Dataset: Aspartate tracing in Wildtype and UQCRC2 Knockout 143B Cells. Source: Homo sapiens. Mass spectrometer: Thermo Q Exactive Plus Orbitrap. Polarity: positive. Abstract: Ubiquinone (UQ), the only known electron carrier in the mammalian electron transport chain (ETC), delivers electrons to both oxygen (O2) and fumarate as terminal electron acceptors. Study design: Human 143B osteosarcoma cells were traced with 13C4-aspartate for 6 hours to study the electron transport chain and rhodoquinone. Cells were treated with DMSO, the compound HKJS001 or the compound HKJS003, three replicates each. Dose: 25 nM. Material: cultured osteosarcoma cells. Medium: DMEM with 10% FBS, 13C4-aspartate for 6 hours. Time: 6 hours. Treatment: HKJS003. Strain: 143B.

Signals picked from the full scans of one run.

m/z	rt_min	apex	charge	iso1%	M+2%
139.112	1.89	7.5e4	-	-	-
366.248	1.89	7.0e4	-	-	-
251.185	1.89	6.0e4	-	-	-
109.065	1.89	5.7e4	-	-	-
200.164	1.89	5.7e4	-	-	-
482.360	1.89	4.9e4	-	-	-
352.232	1.92	2.7e5	-	-	-
95.086	1.92	1.7e5	-	-	-
476.306	1.92	1.4e5	-	-	-
434.210	1.92	1.3e5	-	-	-
410.274	1.92	1.1e5	-	-	-
216.195	1.92	1.1e5	-	-	-
169.086	1.92	9.3e4	-	-	-
137.096	1.92	9.2e4	-	-	-
357.087	1.92	9.2e4	-	-	-
371.325	1.92	9.1e4	-	-	-
317.189	1.92	8.8e4	-	-	-
115.075	1.92	8.6e4	-	-	-
99.044	1.92	7.8e4	-	-	-
290.269	1.92	7.7e4	-	-	-
307.111	1.92	7.5e4	-	-	-
271.177	1.92	5.9e4	-	-	-
258.116	1.92	5.8e4	-	-	-
211.133	1.92	5.5e4	-	-	-
564.358	1.92	4.8e4	-	-	-
177.127	1.92	4.7e4	-	-	-
432.280	1.94	1.8e5	-	-	-
422.173	1.94	1.2e5	-	-	-
364.233	1.94	1.2e5	-	-	-
183.101	1.94	7.5e4	-	-	-
158.190	1.94	7.4e4	-	-	-
301.285	1.94	7.2e4	-	-	-
306.191	1.94	6.9e4	-	-	-
167.107	1.94	6.2e4	-	-	-
318.191	1.94	6.1e4	-	-	-
420.331	1.94	5.3e4	-	-	-
230.248	1.97	2.2e5	-	-	-
209.107	1.97	7.8e4	-	-	-
87.100	1.97	6.4e4	-	-	-
227.127	1.97	4.4e4	-	-	-
180.102	1.99	2.6e5	-	-	-
287.080	1.99	2.0e5	-	-	-
120.081	1.99	1.9e5	-	-	-
240.232	1.99	1.6e5	-	-	-
300.289	1.99	1.5e5	-	-	-
198.185	1.99	1.2e5	-	-	-
181.059	1.99	5.3e4	-	-	-
273.091	2.01	1.4e5	-	-	-
74.099	2.01	1.0e5	-	-	-
274.273	2.01	9.7e4	-	-	-
180.174	2.01	9.0e4	-	-	-
286.165	2.01	6.8e4	-	-	-
429.278	2.01	5.9e4	-	-	-
388.253	2.04	2.4e5	-	-	-
289.248	2.04	1.3e5	-	-	-
208.169	2.04	8.1e4	-	-	-
208.133	2.04	5.1e4	-	-	-
193.143	2.04	5.0e4	-	-	-
327.201	2.06	1.3e5	-	-	-
282.279	2.06	9.5e4	-	-	-
246.242	2.06	9.0e4	-	-	-
186.149	2.06	3.7e4	-	-	-
262.237	2.06	3.5e4	-	-	-
164.074	2.09	1.4e5	-	-	-
191.085	2.09	6.4e4	-	-	-
225.138	2.09	4.8e4	-	-	-
189.122	2.09	4.7e4	-	-	-
219.113	2.11	1.4e5	-	-	-
212.164	2.11	1.4e5	-	-	-
358.233	2.11	5.3e4	-	-	-
88.079	2.11	5.3e4	-	-	-
300.201	2.14	2.4e5	-	-	-
202.086	2.14	2.1e5	-	-	-
184.169	2.14	8.4e4	-	-	-
212.105	2.14	7.1e4	-	-	-
74.099	2.14	6.3e4	-	-	-
230.174	2.14	5.6e4	-	-	-
460.217	2.16	1.8e5	-	-	-
216.170	2.16	1.1e5	-	-	-
221.169	2.16	9.2e4	-	-	-
256.169	2.16	7.4e4	-	-	-
287.114	2.16	7.1e4	-	-	-
163.123	2.16	6.8e4	-	-	-
265.129	2.16	6.8e4	-	-	-
231.078	2.16	6.1e4	-	-	-
218.211	2.16	5.8e4	-	-	-
274.164	2.16	5.3e4	-	-	-
708.510	2.16	3.8e4	-	-	-
244.165	2.18	2.1e5	-	-	-
186.112	2.18	2.0e5	-	-	-
196.097	2.18	1.8e5	-	-	-
256.175	2.18	1.7e5	-	-	-
198.149	2.18	1.0e5	-	-	-
136.076	2.18	6.9e4	-	-	-
137.060	2.18	6.6e4	-	-	-
200.128	2.18	5.1e4	-	-	-
166.097	2.18	3.8e4	-	-	-
202.107	2.21	1.8e5	-	-	-
140.107	2.21	8.4e4	-	-	-
177.112	2.21	7.6e4	-	-	-
216.123	2.21	4.6e4	-	-	-
204.123	2.21	3.6e4	-	-	-
104.037	2.21	3.6e4	-	-	-
402.212	2.23	2.5e5	-	-	-
212.091	2.23	2.5e5	-	-	-
272.185	2.23	1.3e5	-	-	-
174.149	2.23	1.1e5	-	-	-
394.188	2.23	4.5e4	-	-	-
157.988	2.23	3.9e4	-	-	-
232.190	2.26	2.6e5	-	-	-
228.123	2.26	1.1e5	-	-	-
308.091	2.26	5.0e4	-	-	-
295.226	2.26	4.3e4	-	-	-
184.133	2.26	3.8e4	-	-	-
151.112	2.28	3.8e4	-	-	-
206.154	2.28	3.6e4	-	-	-
147.080	2.28	3.2e4	-	-	-
227.175	2.31	8.6e4	-	-	-
237.196	2.31	6.7e4	-	-	-
212.081	2.31	4.6e4	-	-	-
267.144	2.33	1.3e5	-	-	-
117.139	2.33	5.0e4	-	-	-
106.086	2.33	4.4e4	-	-	-
236.072	2.33	3.8e4	-	-	-
212.128	2.33	3.6e4	-	-	-
156.980	2.33	3.1e4	-	-	-
171.143	2.35	5.8e4	-	-	-
159.149	2.35	3.8e4	-	-	-
209.066	2.35	3.7e4	-	-	-
155.118	2.35	2.8e4	-	-	-
89.073	2.38	3.6e4	-	-	-
223.096	2.38	3.5e4	-	-	-
251.185	2.38	3.5e4	-	-	-
217.106	2.38	3.4e4	-	-	-
207.138	2.38	2.8e4	-	-	-
88.079	2.40	5.1e4	-	-	-
199.177	2.40	3.3e4	-	-	-
160.097	2.40	3.0e4	-	-	-
160.075	2.43	1.1e5	-	-	-
95.049	2.43	3.5e4	-	-	-
222.148	2.43	3.5e4	-	-	-
876.797	2.43	3.4e4	-	-	-
90.018	2.43	3.4e4	-	-	-
134.117	2.45	3.3e4	-	-	-
192.102	2.45	3.1e4	-	-	-
565.352	2.45	2.9e4	-	-	-
332.331	2.48	7.0e4	-	-	-
517.428	2.48	3.9e4	-	-	-
543.340	2.50	4.5e4	-	-	-
126.055	2.50	4.1e4	-	-	-
132.065	2.50	3.9e4	-	-	-
304.190	2.50	3.8e4	-	-	-
201.123	2.50	3.3e4	-	-	-
198.112	2.50	3.0e4	-	-	-
242.284	2.53	7.9e4	-	-	-
194.154	2.53	6.4e4	-	-	-
186.149	2.53	4.1e4	-	-	-
152.100	2.53	4.1e4	-	-	-
249.184	2.53	3.7e4	-	-	-
138.091	2.55	1.4e5	-	-	-
227.154	2.55	6.3e4	-	-	-
168.123	2.55	4.8e4	-	-	-
193.095	2.55	4.5e4	-	-	-
214.253	2.55	3.6e4	-	-	-
822.752	2.55	3.2e4	-	-	-
230.247	2.55	2.9e4	-	-	-
213.138	2.57	2.6e5	-	-	-
141.138	2.57	1.3e5	-	-	-
382.041	2.57	1.2e5	-	-	-
209.107	2.57	9.3e4	-	-	-
198.106	2.57	9.3e4	-	-	-
231.149	2.57	7.7e4	-	-	-
161.107	2.57	7.6e4	-	-	-
183.149	2.57	6.0e4	-	-	-
105.954	2.57	5.8e4	-	-	-
217.161	2.57	5.8e4	-	-	-
290.074	2.57	5.5e4	-	-	-
140.126	2.57	5.1e4	-	-	-
352.305	2.57	4.7e4	-	-	-
476.306	2.57	4.2e4	-	-	-
452.279	2.57	3.6e4	-	-	-
200.128	2.57	3.0e4	-	-	-
187.107	2.57	2.9e4	-	-	-
214.159	2.60	3.4e4	-	-	-
684.201	2.62	3.7e4	-	-	-
327.201	2.62	3.4e4	-	-	-
384.221	2.62	3.1e4	-	-	-
147.080	2.62	3.1e4	-	-	-
304.299	2.65	4.5e4	-	-	-
816.700	2.65	4.2e4	-	-	-
141.983	2.65	3.8e4	-	-	-
134.060	2.65	3.4e4	-	-	-
155.118	2.65	2.8e4	-	-	-
143.081	2.67	4.5e4	-	-	-
185.128	2.67	3.9e4	-	-	-
98.060	2.67	3.6e4	-	-	-
177.127	2.67	3.3e4	-	-	-
162.058	2.70	9.0e4	-	-	-
194.081	2.70	7.8e4	-	-	-
150.091	2.70	6.1e4	-	-	-
171.141	2.70	5.2e4	-	-	-
251.037	2.70	3.7e4	-	-	-
804.487	2.70	3.7e4	-	-	-
162.091	2.70	3.1e4	-	-	-
160.097	2.70	2.6e4	-	-	-
120.056	2.72	1.2e5	-	-	-
458.383	2.72	3.6e4	-	-	-
396.331	2.72	3.5e4	-	-	-
115.112	2.72	3.4e4	-	-	-
206.138	2.74	2.1e5	-	-	-
216.123	2.74	2.8e4	-	-	-
509.184	2.77	5.5e4	-	-	-
171.157	2.77	4.9e4	-	-	-
181.108	2.77	4.6e4	-	-	-
222.149	2.77	3.5e4	-	-	-
76.076	2.77	3.3e4	-	-	-
270.315	2.77	2.9e4	-	-	-
213.138	2.79	1.6e5	-	-	-
101.108	2.79	1.3e5	-	-	-
435.166	2.79	8.2e4	-	-	-
191.085	2.79	8.0e4	-	-	-
225.196	2.79	5.9e4	-	-	-
108.081	2.79	5.6e4	-	-	-
225.138	2.79	4.9e4	-	-	-
206.190	2.79	3.1e4	-	-	-
283.122	2.79	3.1e4	-	-	-
178.159	2.79	2.6e4	-	-	-
244.189	2.82	1.7e5	-	-	-
165.139	2.82	5.1e4	-	-	-
89.073	2.82	3.7e4	-	-	-
93.070	2.82	3.6e4	-	-	-
75.094	2.82	3.3e4	-	-	-
130.086	2.84	1.7e5	-	-	-
151.086	2.84	4.6e4	-	-	-
848.513	2.84	4.6e4	-	-	-
210.112	2.84	4.2e4	-	-	-
212.164	2.84	4.1e4	-	-	-
232.154	2.84	4.0e4	-	-	-
111.081	2.84	3.4e4	-	-	-
120.089	2.87	4.2e4	-	-	-
199.217	2.87	3.7e4	-	-	-
199.170	2.87	3.4e4	-	-	-
213.112	2.87	3.2e4	-	-	-
151.112	2.87	3.1e4	-	-	-
171.157	2.89	6.1e4	-	-	-
104.037	2.89	3.3e4	-	-	-
88.079	2.91	5.8e4	-	-	-
264.084	2.91	3.7e4	-	-	-
242.175	2.91	3.5e4	-	-	-
130.050	2.91	3.0e4	-	-	-
218.175	2.96	1.2e5	-	-	-
113.071	2.96	7.4e4	-	-	-
257.149	2.96	3.8e4	-	-	-
716.434	2.96	2.8e4	-	-	-
213.138	2.99	2.4e5	-	-	-
435.166	2.99	2.1e5	-	-	-
203.121	2.99	1.9e5	-	-	-
143.118	2.99	1.9e5	-	-	-
258.196	2.99	1.4e5	-	-	-
137.107	2.99	1.4e5	-	-	-
245.164	2.99	1.1e5	-	-	-
256.169	2.99	1.1e5	-	-	-
153.138	2.99	1.1e5	-	-	-
127.123	2.99	1.0e5	-	-	-
200.143	2.99	9.8e4	-	-	-
184.189	2.99	9.6e4	-	-	-
167.154	2.99	9.5e4	-	-	-
183.095	2.99	7.1e4	-	-	-
191.085	2.99	7.0e4	-	-	-
231.149	2.99	6.8e4	-	-	-
402.211	2.99	5.8e4	-	-	-
128.143	2.99	5.6e4	-	-	-
217.161	2.99	4.9e4	-	-	-
137.071	2.99	4.7e4	-	-	-
264.195	2.99	4.7e4	-	-	-
384.221	2.99	3.9e4	-	-	-
517.428	2.99	3.2e4	-	-	-
95.049	2.99	3.0e4	-	-	-
80.021	3.01	2.3e5	-	-	-
192.069	3.01	1.1e5	-	-	-
230.173	3.01	7.5e4	-	-	-
161.107	3.01	6.3e4	-	-	-
214.159	3.01	4.9e4	-	-	-
140.126	3.01	4.6e4	-	-	-
109.076	3.01	4.5e4	-	-	-
186.221	3.01	4.5e4	-	-	-
141.102	3.01	4.2e4	-	-	-
271.226	3.01	3.6e4	-	-	-
165.091	3.01	3.5e4	-	-	-
127.074	3.01	3.2e4	-	-	-
124.052	3.01	2.9e4	-	-	-
79.015	3.04	5.5e4	-	-	-
543.339	3.04	5.4e4	-	-	-
150.058	3.04	5.1e4	-	-	-
99.056	3.04	4.6e4	-	-	-
892.539	3.04	3.9e4	-	-	-
78.999	3.04	3.8e4	-	-	-
206.154	3.04	3.7e4	-	-	-
126.128	3.04	3.4e4	-	-	-
134.060	3.04	3.3e4	-	-	-
99.092	3.04	3.1e4	-	-	-
144.065	3.06	1.4e5	-	-	-
174.055	3.06	1.1e5	-	-	-
521.326	3.06	4.6e4	-	-	-
316.175	3.06	4.0e4	-	-	-
200.128	3.06	4.0e4	-	-	-
227.127	3.06	3.7e4	-	-	-
236.072	3.06	3.6e4	-	-	-
122.071	3.06	3.4e4	-	-	-
135.117	3.06	3.2e4	-	-	-
637.466	3.06	3.0e4	-	-	-
382.041	3.08	7.4e4	-	-	-
456.125	3.11	6.9e4	-	-	-
235.205	3.11	3.8e4	-	-	-
285.180	3.11	3.4e4	-	-	-
130.050	3.13	4.6e4	-	-	-
284.961	3.13	3.4e4	-	-	-
212.118	3.13	3.1e4	-	-	-
137.025	3.13	2.9e4	-	-	-
101.071	3.13	2.8e4	-	-	-
263.096	3.16	1.2e5	-	-	-
170.092	3.16	8.1e4	-	-	-
420.331	3.16	6.2e4	-	-	-
213.112	3.16	4.4e4	-	-	-
129.066	3.16	3.1e4	-	-	-
171.157	3.18	5.2e4	-	-	-
115.054	3.18	4.4e4	-	-	-
90.055	3.18	4.0e4	-	-	-
121.101	3.18	3.9e4	-	-	-
565.352	3.18	3.7e4	-	-	-
97.040	3.18	3.6e4	-	-	-
850.782	3.18	3.0e4	-	-	-
75.094	3.18	2.9e4	-	-	-
148.097	3.21	6.4e4	-	-	-
684.201	3.21	3.8e4	-	-	-
178.159	3.21	3.2e4	-	-	-
184.133	3.21	3.1e4	-	-	-
197.117	3.21	2.5e4	-	-	-
192.138	3.23	7.8e4	-	-	-
109.065	3.23	5.2e4	-	-	-
222.148	3.23	4.3e4	-	-	-
193.095	3.23	3.9e4	-	-	-
126.066	3.23	3.6e4	-	-	-
104.037	3.23	3.6e4	-	-	-
246.170	3.25	2.3e5	-	-	-
355.063	3.25	1.7e5	1	22	-
221.074	3.25	6.2e4	-	-	-
440.357	3.25	2.6e4	-	-	-
188.091	3.28	2.1e5	-	-	-
151.112	3.28	3.5e4	-	-	-
125.096	3.28	3.4e4	-	-	-
206.117	3.28	3.1e4	-	-	-
173.165	3.28	2.7e4	-	-	-
147.092	3.30	5.8e4	-	-	-
148.076	3.30	3.8e4	-	-	-
270.315	3.30	3.5e4	-	-	-
82.014	3.30	3.4e4	-	-	-
127.112	3.30	3.4e4	-	-	-
822.750	3.30	2.9e4	-	-	-
177.091	3.30	2.6e4	-	-	-
191.085	3.33	9.0e4	-	-	-
244.154	3.33	5.1e4	-	-	-
187.107	3.33	4.1e4	-	-	-
249.184	3.33	4.1e4	-	-	-
73.029	3.33	4.0e4	-	-	-
129.070	3.33	3.7e4	-	-	-
252.048	3.33	3.2e4	-	-	-
212.164	3.33	3.1e4	-	-	-
484.383	3.33	3.0e4	-	-	-
102.055	3.35	4.2e4	-	-	-
708.509	3.35	4.1e4	-	-	-
758.220	3.35	3.8e4	-	-	-
90.018	3.35	3.3e4	-	-	-
161.110	3.38	4.1e4	-	-	-
663.452	3.40	4.8e4	-	-	-
143.081	3.40	3.6e4	-	-	-
185.082	3.40	3.5e4	-	-	-
227.127	3.40	3.4e4	-	-	-
122.081	3.42	2.7e4	-	-	-
176.037	3.45	5.3e4	-	-	-
123.117	3.45	3.8e4	-	-	-
76.076	3.45	3.6e4	-	-	-
165.091	3.45	3.6e4	-	-	-
177.127	3.45	3.4e4	-	-	-
201.112	3.45	3.0e4	-	-	-
199.170	3.45	2.7e4	-	-	-
105.954	3.45	2.7e4	-	-	-
263.081	3.47	1.7e5	-	-	-
147.076	3.47	5.5e4	-	-	-
274.216	3.47	4.3e4	-	-	-
117.960	3.47	3.7e4	-	-	-
286.958	3.47	2.8e4	-	-	-
163.123	3.47	2.8e4	-	-	-
216.123	3.47	2.7e4	-	-	-
684.201	3.50	3.7e4	-	-	-
214.180	3.50	3.7e4	-	-	-
760.461	3.50	3.5e4	-	-	-
191.164	3.52	8.3e4	-	-	-
171.143	3.55	5.9e4	-	-	-
156.981	3.55	3.0e4	-	-	-
